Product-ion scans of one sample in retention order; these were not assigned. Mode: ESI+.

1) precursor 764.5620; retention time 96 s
m=623.7599;h=4
m=602.1774;h=4
m=544.6244;h=8
m=528.6525;h=75
m=525.1307;h=4
m=512.6788;h=74
m=386.7197;h=10
m=370.7468;h=87
m=354.7733;h=100
m=338.7984;h=11
m=214.8393;h=10
m=212.8417;h=77
m=200.9658;h=4
m=196.8687;h=11

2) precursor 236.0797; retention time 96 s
m=236.0791;h=2
m=177.0661;h=18
m=162.0427;h=100
m=149.0109;h=29

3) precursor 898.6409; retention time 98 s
m=358.8325;h=4
m=292.8463;h=11
m=290.8475;h=38
m=276.8707;h=6
m=274.8734;h=93
m=258.8996;h=20
m=208.8836;h=7
m=206.8858;h=100
m=190.9116;h=39
m=124.9222;h=9
m=122.9241;h=95

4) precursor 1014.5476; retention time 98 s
m=426.8279;h=3
m=358.8354;h=5
m=290.8476;h=65
m=274.9059;h=5
m=274.8734;h=55
m=251.0315;h=3
m=248.2688;h=3
m=206.9081;h=4
m=206.8857;h=100
m=190.9119;h=17
m=122.9241;h=48

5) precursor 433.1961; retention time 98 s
m=236.0793;h=100
m=234.8336;h=3
m=212.8435;h=5
m=192.0895;h=8
m=177.0658;h=21
m=162.0425;h=9
m=149.0108;h=51

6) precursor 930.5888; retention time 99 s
m=695.3453;h=3
m=584.7283;h=2
m=344.9985;h=6
m=301.8647;h=2
m=290.8473;h=39
m=274.8731;h=46
m=258.8997;h=5
m=244.9006;h=2
m=206.9079;h=4
m=206.8856;h=100
m=190.9116;h=17
m=122.9240;h=47

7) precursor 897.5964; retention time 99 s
m=513.7625;h=5
m=382.9562;h=6
m=346.9975;h=5
m=344.9983;h=38
m=292.8449;h=12
m=290.8468;h=46
m=276.8712;h=6
m=274.8731;h=69
m=258.8989;h=20
m=208.8832;h=9
m=206.8856;h=100
m=190.9113;h=39
m=124.9222;h=5
m=122.9240;h=91

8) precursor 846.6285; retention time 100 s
m=344.9986;h=5
m=290.8475;h=23
m=274.8734;h=38
m=258.8999;h=3
m=222.9882;h=4
m=206.8857;h=100
m=190.9117;h=20
m=122.9240;h=60

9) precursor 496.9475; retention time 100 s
m=344.9981;h=100
m=329.0241;h=23
m=326.9875;h=8
m=311.0132;h=2
m=208.9723;h=3
m=192.9983;h=2
m=124.9219;h=11
m=122.9238;h=14

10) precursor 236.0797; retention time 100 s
m=177.0662;h=19
m=162.0657;h=3
m=162.0427;h=100
m=149.0110;h=25

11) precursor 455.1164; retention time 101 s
m=455.1160;h=47
m=247.9103;h=4
m=245.9563;h=3
m=112.8951;h=100

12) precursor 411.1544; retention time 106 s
m=184.0636;h=82
m=112.0501;h=70
m=104.1065;h=100

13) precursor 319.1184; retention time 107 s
m=184.0638;h=100
m=136.0615;h=20
m=104.1066;h=35

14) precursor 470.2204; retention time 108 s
m=184.0630;h=12
m=173.5121;h=11
m=123.2576;h=7
m=104.1064;h=100
m=99.5688;h=5
m=97.7470;h=5

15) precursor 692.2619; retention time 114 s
m=268.1034;h=24
m=256.0356;h=4
m=225.8327;h=4
m=136.0612;h=100

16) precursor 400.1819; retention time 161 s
m=268.1038;h=66
m=250.0932;h=11
m=232.0824;h=10
m=208.0826;h=4
m=178.0717;h=5
m=136.0612;h=100

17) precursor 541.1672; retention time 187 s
m=242.1249;h=9
m=242.0995;h=100
m=173.5185;h=18
m=173.4997;h=21
m=166.9904;h=5
m=121.7294;h=5

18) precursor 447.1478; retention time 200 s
m=447.1477;h=100
m=315.1052;h=8
m=285.0757;h=25
m=284.8414;h=5
m=107.8490;h=5

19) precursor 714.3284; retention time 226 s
m=369.2384;h=4
m=203.1400;h=5
m=201.1229;h=36
m=173.1281;h=100
m=86.0965;h=4

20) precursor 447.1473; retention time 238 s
m=447.1469;h=100
m=315.1045;h=10
m=285.0751;h=9
m=231.2146;h=3
m=173.0919;h=4
m=86.0958;h=6

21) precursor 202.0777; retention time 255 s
m=185.4652;h=4
m=173.5047;h=14
m=169.9351;h=3
m=132.1014;h=16
m=118.8187;h=3
m=90.3925;h=3
m=86.0959;h=100

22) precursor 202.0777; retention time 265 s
m=188.0673;h=4
m=177.3517;h=4
m=173.5053;h=26
m=132.1012;h=13
m=86.0959;h=100

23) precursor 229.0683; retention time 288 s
m=176.3114;h=5
m=173.5039;h=16
m=132.5720;h=6
m=131.4566;h=6
m=116.0701;h=100
m=86.0960;h=90

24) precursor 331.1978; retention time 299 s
m=287.5650;h=4
m=255.4002;h=4
m=199.1799;h=12
m=198.4937;h=5
m=197.0726;h=4
m=175.2362;h=4
m=173.5066;h=27
m=86.0960;h=100

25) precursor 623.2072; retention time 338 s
m=445.6509;h=3
m=299.0919;h=19
m=234.0964;h=2
m=205.0976;h=11
m=188.0705;h=100
m=146.0597;h=12
m=118.0647;h=3

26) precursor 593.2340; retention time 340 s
m=546.6418;h=3
m=402.8684;h=2
m=313.3771;h=3
m=280.8053;h=3
m=280.7715;h=3
m=269.0810;h=15
m=253.9154;h=3
m=227.0915;h=13
m=205.0968;h=6
m=188.0705;h=100
m=181.0498;h=3
m=159.0904;h=3
m=155.0706;h=5
m=146.0598;h=9

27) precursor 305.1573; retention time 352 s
m=305.1569;h=100
m=302.7119;h=6
m=210.1647;h=5
m=198.8003;h=5

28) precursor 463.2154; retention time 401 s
m=463.2149;h=100
m=317.1567;h=8
m=281.6184;h=6
m=270.5479;h=6
m=215.6775;h=5
m=209.2483;h=6
m=173.5191;h=17
m=173.4978;h=11
m=156.3681;h=5
m=83.2663;h=5

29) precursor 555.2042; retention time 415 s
m=393.1507;h=26
m=367.9128;h=7
m=361.1243;h=10
m=343.1136;h=9
m=300.1092;h=100
m=240.0870;h=7
m=230.1041;h=7
m=216.0879;h=62
m=204.0886;h=6
m=101.9475;h=5

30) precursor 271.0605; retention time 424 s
m=271.0598;h=100
m=253.0496;h=4
m=173.5154;h=34
m=173.4967;h=11

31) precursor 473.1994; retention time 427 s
m=473.1998;h=100
m=429.2104;h=7
m=343.9723;h=4
m=311.1460;h=17
m=273.0936;h=9
m=200.1390;h=6
m=134.9883;h=5
m=94.0113;h=4
m=86.0960;h=5

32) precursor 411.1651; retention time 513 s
m=297.0761;h=14
m=282.0505;h=2
m=232.1049;h=6
m=204.1099;h=9
m=203.1064;h=7
m=184.0731;h=100
m=124.9994;h=5
m=86.0958;h=5

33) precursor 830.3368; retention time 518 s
m=412.1179;h=25
m=394.1070;h=26
m=376.0975;h=37
m=353.1052;h=32
m=346.0858;h=50
m=340.0973;h=54
m=322.0862;h=100
m=310.0865;h=34
m=298.0862;h=47
m=292.0759;h=41
m=280.0757;h=40
m=268.0755;h=99
m=250.0652;h=42
m=247.9977;h=52

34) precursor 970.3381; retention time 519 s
m=420.0750;h=92
m=403.0498;h=9
m=375.0535;h=19
m=374.0692;h=10
m=357.0425;h=22
m=356.0572;h=4
m=333.0424;h=11
m=331.0270;h=100
m=316.0043;h=8
m=299.0016;h=4
m=268.0642;h=4
m=248.0380;h=5
m=222.0582;h=4
m=180.0289;h=5

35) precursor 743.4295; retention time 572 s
m=414.1981;h=12
m=396.1880;h=95
m=378.1800;h=8
m=313.1502;h=20
m=301.1508;h=13
m=284.1246;h=10
m=283.1401;h=100
m=266.1134;h=15
m=212.1027;h=43
m=202.1181;h=22
m=201.0533;h=7
m=200.1027;h=34
m=185.0917;h=26
m=179.0695;h=8

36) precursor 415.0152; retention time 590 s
m=317.0479;h=2
m=223.0603;h=2
m=207.0105;h=3
m=168.9953;h=100
m=167.0703;h=12
m=166.9796;h=9
m=153.0542;h=3
m=138.9848;h=2
m=127.0385;h=4
m=86.0958;h=3

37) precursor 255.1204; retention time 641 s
m=173.1323;h=100
m=159.1166;h=59
m=145.1008;h=71
m=117.0710;h=50
m=105.0694;h=61
m=95.0854;h=81

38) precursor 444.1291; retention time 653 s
m=434.7860;h=7
m=196.0755;h=100
m=96.9486;h=6
m=82.0823;h=6

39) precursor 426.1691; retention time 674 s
m=402.9344;h=4
m=282.1159;h=12
m=280.1003;h=100
m=173.5106;h=31
m=101.7879;h=3
m=80.3538;h=3

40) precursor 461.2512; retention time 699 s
m=461.2508;h=100
m=429.1893;h=3
m=299.0912;h=60
m=173.5126;h=35
m=133.4110;h=3
m=125.2777;h=3
m=91.8357;h=3

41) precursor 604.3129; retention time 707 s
m=575.2516;h=8
m=561.2667;h=9
m=458.2585;h=19
m=457.2589;h=7
m=357.2036;h=100
m=355.2315;h=6
m=354.2244;h=5
m=347.1420;h=7
m=346.1401;h=11
m=300.6710;h=5
m=289.0538;h=8
m=271.0424;h=34
m=244.1180;h=7
m=190.0806;h=5

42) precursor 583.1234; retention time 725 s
m=565.1157;h=8
m=549.0862;h=7
m=537.1226;h=31
m=509.1275;h=11
m=493.1341;h=6
m=433.0947;h=13
m=428.6566;h=3
m=405.0994;h=15
m=317.2490;h=12
m=299.2379;h=18
m=281.2278;h=10
m=260.1860;h=2
m=227.1797;h=3
m=151.0390;h=100

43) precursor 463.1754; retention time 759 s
m=463.1751;h=100
m=445.1657;h=17
m=435.1848;h=7
m=417.1698;h=14
m=293.0815;h=8
m=86.0710;h=5

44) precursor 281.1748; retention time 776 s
m=235.0958;h=7
m=173.5139;h=11
m=148.5237;h=10
m=148.5129;h=10
m=111.0435;h=100
m=110.6657;h=6
m=104.8388;h=6
m=95.7475;h=7
m=95.1884;h=6

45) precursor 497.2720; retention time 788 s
m=365.6823;h=6
m=335.2189;h=100
m=173.9576;h=6
m=167.0205;h=6

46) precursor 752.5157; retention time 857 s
m=379.2675;h=42
m=378.2647;h=100
m=377.3179;h=3
m=377.2622;h=95
m=376.2589;h=44
m=304.1880;h=2
m=303.1891;h=3
m=302.1880;h=2
m=295.1906;h=3
m=294.1857;h=3

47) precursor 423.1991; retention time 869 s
m=423.1986;h=100
m=378.2661;h=12
m=344.9510;h=6
m=251.0745;h=6
m=151.1488;h=6
m=83.9716;h=6

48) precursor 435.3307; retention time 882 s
m=390.2747;h=100
m=341.8710;h=3
m=337.2723;h=6
m=316.2034;h=3
m=290.3105;h=3
m=273.2526;h=3
m=263.2371;h=3
m=253.1934;h=4
m=137.1338;h=3
m=133.1004;h=3
m=98.9839;h=3
m=81.0694;h=3

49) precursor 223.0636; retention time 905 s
m=209.0115;h=38
m=173.5231;h=26
m=173.5072;h=100

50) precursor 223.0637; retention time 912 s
m=209.0118;h=100
m=167.1055;h=56
m=136.8960;h=62
m=116.1189;h=61

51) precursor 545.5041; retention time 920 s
m=545.5045;h=55
m=472.4147;h=100
m=406.3656;h=12
m=184.0737;h=6
m=183.0483;h=4
m=123.1163;h=63
m=92.9154;h=4
m=83.8853;h=5

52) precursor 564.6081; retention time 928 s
m=564.6078;h=100
m=266.4167;h=4
m=217.5558;h=3
m=185.5264;h=4
m=178.5113;h=3
m=173.5168;h=17
m=173.4977;h=12

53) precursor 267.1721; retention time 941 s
m=173.5178;h=19
m=173.4987;h=15
m=98.9837;h=100
m=82.0690;h=2

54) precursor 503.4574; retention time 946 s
m=503.4570;h=22
m=430.3674;h=100
m=364.3207;h=27
m=123.1161;h=27

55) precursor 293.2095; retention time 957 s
m=224.8327;h=2
m=221.1174;h=64
m=219.1376;h=4
m=203.1068;h=28
m=193.1216;h=3
m=191.2473;h=2
m=179.1067;h=44
m=175.1117;h=26
m=165.0545;h=46
m=161.0959;h=100
m=137.0592;h=3

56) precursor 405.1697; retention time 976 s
m=405.1695;h=100
m=306.0879;h=5
m=235.1753;h=3
m=163.8368;h=3
m=84.0019;h=3

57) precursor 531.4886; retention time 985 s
m=531.4883;h=25
m=458.3994;h=100
m=392.3531;h=33
m=123.1165;h=32

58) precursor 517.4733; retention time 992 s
m=517.4733;h=30
m=444.3834;h=100
m=378.3362;h=36
m=123.1164;h=36

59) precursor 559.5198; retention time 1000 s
m=559.5186;h=69
m=486.4304;h=100
m=420.3841;h=26
m=123.1163;h=24

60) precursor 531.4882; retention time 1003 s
m=531.4889;h=27
m=458.3997;h=100
m=392.3528;h=30
m=123.1164;h=30

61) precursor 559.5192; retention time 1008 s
m=559.5187;h=100
m=486.4301;h=89
m=420.3837;h=26
m=123.1164;h=22

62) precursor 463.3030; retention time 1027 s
m=463.3026;h=100
m=337.1641;h=4
m=264.4262;h=3
m=173.5191;h=12
m=173.4999;h=16
m=122.4500;h=3
m=98.9837;h=4

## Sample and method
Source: Sorghum bicolor
Instrument: Orbitrap Fusion
Run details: strain: accession PI29; method: HSS T3 reversed-phase LC, positive ESI, Orbitrap Fusion; material: root
Study: Sorghum Root Metabolomics
Tags: Sorghum, root, plant
